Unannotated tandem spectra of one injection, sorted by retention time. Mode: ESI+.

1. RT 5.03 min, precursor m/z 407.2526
<peaks>
95.0538(6)
99.0823(5)
111.0438(12)
121.0403(41)
133.0999(5)
135.1155(5)
146.0656(6)
167.1395(6)
173.1134(6)
175.1078(8)
194.9283(5)
200.9187(7)
234.9500(6)
247.2152(5)
264.1394(6)
268.0795(7)
275.0968(5)
286.2633(6)
286.2970(5)
292.2136(6)
308.0231(5)
321.1458(5)
339.2162(7)
349.2408(5)
389.2418(21)
391.2513(6)
405.2480(6)
407.2529(100)
</peaks>

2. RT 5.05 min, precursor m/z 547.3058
<peaks>
95.0402(36)
95.0848(39)
113.0583(42)
125.0916(40)
155.1003(64)
183.0957(33)
199.1334(33)
221.1156(40)
243.1159(40)
251.1157(40)
259.1105(36)
262.8938(40)
265.1322(42)
313.1662(47)
319.1788(43)
325.0550(44)
361.0865(47)
365.2348(47)
366.2270(42)
429.2217(34)
449.1130(40)
513.2946(36)
513.3576(34)
526.9909(34)
527.5021(37)
529.3117(44)
545.3377(67)
547.3077(100)
</peaks>

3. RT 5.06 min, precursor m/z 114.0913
<peaks>
76.0073(2)
114.0915(100)
</peaks>

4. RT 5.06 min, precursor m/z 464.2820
<peaks>
125.0982(36)
140.0668(52)
147.9964(34)
161.1342(38)
173.1264(35)
191.1086(46)
196.0761(39)
205.1049(41)
217.0814(36)
227.1331(47)
245.1485(35)
251.1218(51)
259.1584(39)
260.1514(60)
263.1548(40)
267.1883(37)
275.1626(34)
283.2274(44)
297.1959(43)
341.1924(44)
346.8892(51)
350.2220(42)
379.2951(35)
380.8841(34)
390.0952(34)
416.6626(43)
429.1982(45)
429.2587(100)
</peaks>

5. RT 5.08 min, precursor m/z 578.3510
<peaks>
145.0679(63)
164.0825(55)
172.1079(56)
213.1106(48)
217.1079(60)
251.1315(58)
276.2025(69)
312.8814(48)
326.1635(64)
350.8849(63)
356.2038(61)
359.1137(66)
361.2491(51)
369.2275(58)
370.2249(56)
373.2254(55)
374.2483(54)
387.2355(66)
416.2260(56)
526.3068(97)
543.3212(91)
545.3198(84)
548.5044(61)
559.3167(51)
560.4033(51)
561.3436(100)
575.3204(54)
576.3699(51)
</peaks>

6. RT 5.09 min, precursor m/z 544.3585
<peaks>
114.1006(79)
115.0859(92)
149.1037(75)
150.0787(70)
153.0905(85)
175.0359(69)
195.1615(71)
205.0851(90)
237.0756(75)
257.1846(73)
303.2100(70)
308.9520(70)
311.2028(88)
323.8055(73)
333.2057(70)
343.2079(88)
345.2254(75)
403.2200(69)
428.1928(70)
438.8134(74)
441.2654(100)
487.8646(82)
493.2698(70)
507.3041(88)
510.0077(74)
511.3304(82)
524.3805(78)
541.3209(71)
</peaks>

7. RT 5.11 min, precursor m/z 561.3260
<peaks>
93.0738(48)
137.0670(44)
171.0976(36)
227.1276(100)
245.1475(33)
259.0851(44)
259.1652(35)
317.1650(39)
318.1960(35)
328.3394(33)
373.2213(71)
373.2838(54)
374.2292(35)
377.2233(37)
383.2122(38)
387.2434(34)
388.2415(42)
453.7511(44)
489.1654(42)
507.2686(43)
525.3182(62)
527.2789(35)
530.3188(49)
536.9823(39)
538.7619(35)
544.3151(34)
544.3447(65)
559.3734(37)
</peaks>

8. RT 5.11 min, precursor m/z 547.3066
<peaks>
109.0966(33)
113.1006(33)
115.0753(39)
129.0874(42)
141.0876(45)
161.0941(30)
167.1089(29)
215.1266(30)
225.0410(28)
235.1483(37)
247.9317(31)
259.1652(31)
314.2580(50)
339.1836(34)
370.2267(35)
377.2271(28)
399.1667(34)
402.9009(31)
411.2273(36)
445.1746(43)
445.2921(30)
470.9683(52)
476.1769(32)
483.0687(33)
502.7119(28)
511.3332(34)
527.0005(42)
547.3052(100)
</peaks>

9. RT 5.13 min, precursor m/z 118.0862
<peaks>
87.4650(14)
118.0867(100)
</peaks>

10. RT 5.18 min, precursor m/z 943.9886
<peaks>
189.0806(50)
295.1436(40)
306.1770(45)
311.1293(35)
328.2277(37)
365.2122(36)
383.0409(36)
397.8492(47)
399.2382(36)
463.2690(57)
504.2285(44)
559.2753(36)
629.3456(38)
635.1841(43)
640.9739(34)
655.3421(39)
660.3746(33)
672.2333(36)
709.4109(36)
752.2491(39)
756.6776(34)
797.4431(38)
845.1801(43)
846.9899(36)
887.9904(34)
911.8441(40)
942.1301(50)
943.9814(100)
</peaks>

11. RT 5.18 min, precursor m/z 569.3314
<peaks>
99.0428(29)
121.0647(27)
125.0628(30)
145.0321(25)
155.0707(40)
179.1018(28)
189.1107(29)
221.1217(38)
227.0674(24)
246.1445(24)
275.1036(29)
283.1307(27)
286.2131(23)
331.2491(25)
335.1900(25)
359.2344(24)
362.1150(23)
376.2200(25)
386.7186(30)
397.1952(41)
405.1905(22)
409.2253(26)
437.2617(23)
499.3079(28)
524.1793(23)
534.8422(28)
566.3298(23)
569.3386(100)
</peaks>

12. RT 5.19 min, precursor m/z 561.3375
<peaks>
99.0488(52)
111.0445(73)
127.1097(67)
151.0765(58)
153.0941(73)
171.1054(59)
183.1173(52)
195.1005(48)
213.0933(55)
245.1388(100)
275.1497(53)
290.8832(49)
319.1577(55)
329.1648(47)
359.2371(50)
385.2657(60)
387.2335(90)
429.2179(61)
444.2648(56)
485.1550(48)
507.3491(53)
526.3708(53)
527.3610(48)
529.2938(56)
529.3264(49)
530.3371(55)
547.3506(99)
561.3403(49)
</peaks>

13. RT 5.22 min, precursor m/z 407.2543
<peaks>
95.0500(8)
99.1122(11)
109.1029(8)
121.0399(24)
122.0412(7)
139.0525(16)
155.1401(6)
162.1354(6)
163.1139(5)
209.1881(9)
211.0872(6)
228.0392(5)
251.2043(8)
254.9645(7)
269.2007(7)
295.0619(8)
346.8788(7)
349.1261(6)
359.1744(7)
370.2942(11)
371.2282(6)
372.2554(8)
374.1333(10)
389.2392(46)
390.2433(5)
405.2348(7)
405.2669(6)
407.2533(100)
</peaks>

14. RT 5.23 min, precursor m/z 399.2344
<peaks>
101.0591(24)
115.0967(19)
125.0384(14)
126.0340(16)
163.0784(18)
171.1029(18)
175.1545(27)
184.0980(17)
188.0407(15)
197.1329(15)
200.0324(16)
209.8787(14)
225.1187(14)
249.0632(15)
301.1404(22)
313.2652(17)
317.1652(13)
338.2179(16)
341.2261(15)
356.2793(13)
360.2603(18)
362.8268(13)
381.1410(13)
381.2380(25)
381.2729(15)
382.1546(13)
397.1994(15)
399.2323(100)
</peaks>

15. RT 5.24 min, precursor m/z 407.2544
<peaks>
82.0268(15)
95.0830(16)
109.0655(13)
121.0400(29)
121.0604(14)
139.0525(13)
195.1359(17)
204.0958(13)
209.1995(12)
265.0419(14)
267.2440(12)
270.1702(14)
271.0172(14)
271.1023(14)
332.1399(16)
335.2156(10)
337.2497(16)
353.2575(15)
364.8364(13)
365.2314(19)
371.2127(18)
380.7024(14)
389.2413(10)
389.8800(12)
390.2509(10)
390.2844(9)
391.3533(9)
407.2535(100)
</peaks>

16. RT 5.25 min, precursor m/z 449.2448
<peaks>
133.0632(81)
139.0759(42)
164.1132(50)
205.0853(39)
233.0830(42)
245.9668(41)
247.1124(50)
273.1749(30)
287.1927(38)
289.1754(24)
297.1399(100)
319.1010(27)
325.2597(33)
327.1770(26)
340.0703(33)
341.1342(25)
352.8839(50)
360.9812(37)
365.1782(38)
403.2482(38)
412.1228(34)
415.2620(54)
415.3050(21)
430.2112(38)
430.7309(36)
433.2058(25)
433.2679(32)
449.2484(87)
</peaks>

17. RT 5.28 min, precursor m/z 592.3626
<peaks>
125.0961(42)
141.0166(23)
148.0835(23)
167.0728(25)
169.0830(23)
171.1027(24)
183.1038(23)
227.1261(100)
228.1320(27)
275.1232(27)
336.2170(25)
347.1191(24)
369.2287(31)
370.2287(45)
375.2296(25)
387.2362(75)
388.2377(60)
415.2405(73)
416.2207(23)
417.2474(24)
455.1493(22)
537.2722(25)
539.3207(22)
557.2734(23)
557.3259(57)
558.3339(28)
573.1053(22)
575.3425(54)
</peaks>

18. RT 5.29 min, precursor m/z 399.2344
<peaks>
121.0952(5)
128.0391(7)
130.0512(9)
137.0599(15)
185.1186(6)
202.1208(4)
207.0884(2)
227.0672(4)
260.8188(8)
288.7711(2)
305.9645(5)
310.9677(6)
317.2000(5)
331.2198(6)
337.0813(6)
338.1186(9)
341.1961(4)
345.2621(5)
355.1838(6)
367.1977(6)
371.2122(7)
372.2432(9)
380.1552(10)
381.2839(6)
393.1915(7)
396.4701(5)
397.2576(6)
399.2338(100)
</peaks>

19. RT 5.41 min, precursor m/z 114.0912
<peaks>
97.3900(14)
114.0909(100)
</peaks>

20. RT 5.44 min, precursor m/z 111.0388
<peaks>
83.0581(53)
87.0026(87)
87.8885(74)
88.0268(100)
93.0450(74)
97.0253(69)
97.9695(50)
98.0266(87)
99.8894(23)
100.0285(87)
102.0346(59)
</peaks>

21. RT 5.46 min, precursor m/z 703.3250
<peaks>
165.0518(23)
175.1124(24)
180.1143(26)
189.1190(23)
189.1655(25)
199.0916(28)
212.9281(24)
217.1257(31)
233.1104(33)
236.1371(30)
245.1383(25)
269.0931(27)
325.1415(38)
360.2085(29)
363.1563(100)
364.1564(36)
370.9678(25)
398.2659(33)
399.2473(24)
419.2523(25)
533.3036(25)
568.9589(30)
595.6238(27)
631.4424(23)
647.3619(32)
670.3950(26)
700.4388(23)
701.6336(24)
</peaks>

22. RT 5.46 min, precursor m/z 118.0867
<peaks>
98.9578(32)
118.0847(100)
</peaks>

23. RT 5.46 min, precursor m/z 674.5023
<peaks>
117.0907(59)
125.0984(26)
144.1071(32)
175.1331(37)
191.1227(32)
205.0484(28)
211.1334(26)
217.1052(33)
223.0772(32)
233.1802(41)
247.1593(26)
251.1444(31)
274.2142(28)
332.8940(31)
367.2707(36)
441.2659(28)
452.2239(29)
483.3049(32)
546.1656(33)
621.4268(27)
625.4075(29)
633.2621(34)
639.3849(29)
642.4095(27)
658.4863(31)
671.3990(30)
671.4351(31)
674.5025(100)
</peaks>

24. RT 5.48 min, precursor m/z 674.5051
<peaks>
117.0918(100)
139.0760(28)
163.1165(30)
175.1323(40)
245.2005(32)
291.2108(26)
303.1722(29)
314.1454(27)
337.1074(27)
349.2561(31)
350.2934(30)
351.0268(30)
379.3074(31)
386.2733(31)
397.2231(34)
404.2190(36)
411.1549(29)
426.9314(28)
455.2855(32)
493.5591(29)
500.4861(34)
503.3498(36)
504.2556(27)
594.0287(42)
656.3251(28)
657.4806(28)
658.4734(42)
674.5023(75)
</peaks>

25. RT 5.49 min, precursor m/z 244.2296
<peaks>
97.0998(30)
99.0785(33)
113.1007(41)
133.0978(37)
141.0888(31)
151.1084(41)
183.1739(26)
212.1340(34)
225.1962(32)
227.1993(27)
232.0826(27)
244.2313(100)
</peaks>

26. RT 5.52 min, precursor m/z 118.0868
<peaks>
113.9861(30)
118.0854(100)
</peaks>

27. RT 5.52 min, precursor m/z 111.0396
<peaks>
87.0037(66)
88.0236(37)
93.0719(55)
97.0273(67)
108.0196(100)
</peaks>

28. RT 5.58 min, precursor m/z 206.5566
<peaks>
105.0336(100)
106.0350(24)
141.9839(31)
160.9949(47)
166.7980(27)
179.0018(16)
195.0504(67)
197.0074(23)
198.0157(20)
204.0550(30)
</peaks>

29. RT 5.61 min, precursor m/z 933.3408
<peaks>
149.0601(46)
267.0587(28)
291.1953(19)
309.0499(27)
311.1258(21)
315.1230(37)
316.1979(26)
332.1456(32)
333.1477(24)
337.1029(100)
338.2689(20)
367.2323(33)
371.0695(20)
389.0912(37)
390.0879(24)
451.0347(23)
452.0334(26)
469.0374(24)
619.2262(63)
620.2208(23)
621.1240(19)
621.2529(19)
633.3967(22)
638.3243(19)
652.2327(22)
662.3904(20)
669.2449(36)
931.5853(20)
</peaks>

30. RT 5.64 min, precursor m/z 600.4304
<peaks>
99.0863(24)
101.0586(100)
102.0667(32)
111.0843(40)
133.1022(40)
167.1267(28)
176.1370(27)
205.1193(24)
246.1443(27)
260.0650(30)
288.0589(26)
289.1362(27)
316.1964(29)
333.2238(30)
337.0989(27)
338.2833(38)
359.1024(25)
429.2465(29)
431.3248(35)
447.2613(30)
481.2873(30)
502.3773(26)
517.3651(31)
565.2325(27)
583.3978(26)
597.1960(36)
597.3450(27)
598.3285(27)
</peaks>

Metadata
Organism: Homo sapiens
Mass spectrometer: maXis
Treatment: common beauty products applied
Time: week 5.5
Clinical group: healthy
Material: skin swab, Arm
Method: C18 positive ESI, maXis Q-TOF
Title: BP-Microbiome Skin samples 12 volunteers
